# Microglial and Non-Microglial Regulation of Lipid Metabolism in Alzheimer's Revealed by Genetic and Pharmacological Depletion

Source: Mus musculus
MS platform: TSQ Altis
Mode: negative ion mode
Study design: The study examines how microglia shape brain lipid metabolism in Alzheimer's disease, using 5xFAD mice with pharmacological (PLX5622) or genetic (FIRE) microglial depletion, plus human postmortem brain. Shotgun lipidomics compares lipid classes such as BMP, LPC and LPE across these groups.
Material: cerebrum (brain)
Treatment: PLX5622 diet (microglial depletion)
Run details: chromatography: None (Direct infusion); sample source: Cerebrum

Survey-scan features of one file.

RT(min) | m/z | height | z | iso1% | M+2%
0.65 | 621.8 | 1.0e4 | - | - | -
0.67 | 985.4 | 4.2e4 | - | - | -
0.67 | 865.8 | 3.8e4 | - | - | -
0.67 | 677.4 | 3.7e4 | - | - | -
0.67 | 851.6 | 3.7e4 | - | - | -
0.67 | 881.7 | 3.6e4 | - | - | -
0.67 | 928.5 | 3.3e4 | - | - | -
0.67 | 941.5 | 3.3e4 | 1 | 76 | -
0.67 | 830.6 | 3.2e4 | - | - | -
0.67 | 987.4 | 3.2e4 | - | - | -
0.67 | 805.0 | 3.1e4 | - | - | -
0.67 | 558.2 | 2.3e4 | - | - | -
0.67 | 526.4 | 2.2e4 | - | - | -
0.67 | 689.8 | 2.2e4 | - | - | -
0.67 | 608.5 | 2.2e4 | - | - | -
0.67 | 660.6 | 1.9e4 | - | - | -
0.67 | 617.0 | 1.9e4 | - | - | -
0.67 | 633.8 | 1.7e4 | - | - | -
0.69 | 686.6 | 7.8e5 | 1 | 33 | -
0.69 | 702.5 | 7.3e4 | - | - | -
0.69 | 933.4 | 3.9e4 | - | - | -
0.69 | 923.7 | 3.9e4 | - | - | -
0.69 | 624.5 | 2.5e4 | - | - | -
0.69 | 982.9 | 2.5e4 | - | - | -
0.69 | 653.5 | 2.3e4 | - | - | -
0.69 | 973.8 | 2.1e4 | - | - | -
0.69 | 629.3 | 1.9e4 | - | - | -
0.69 | 876.0 | 1.3e4 | - | - | -
0.69 | 590.0 | 1.1e4 | - | - | -
0.70 | 906.5 | 4.2e4 | - | - | -
0.70 | 593.3 | 3.6e4 | - | - | -
0.70 | 990.4 | 3.3e4 | - | - | -
0.70 | 627.3 | 2.9e4 | - | - | -
0.70 | 650.6 | 2.7e4 | - | - | -
0.70 | 716.0 | 2.4e4 | - | - | -
0.70 | 571.0 | 2.4e4 | - | - | -
0.70 | 609.5 | 1.7e4 | - | - | -
0.70 | 644.7 | 1.5e4 | - | - | -
0.72 | 990.8 | 5.0e4 | - | - | -
0.72 | 959.5 | 4.5e4 | - | - | -
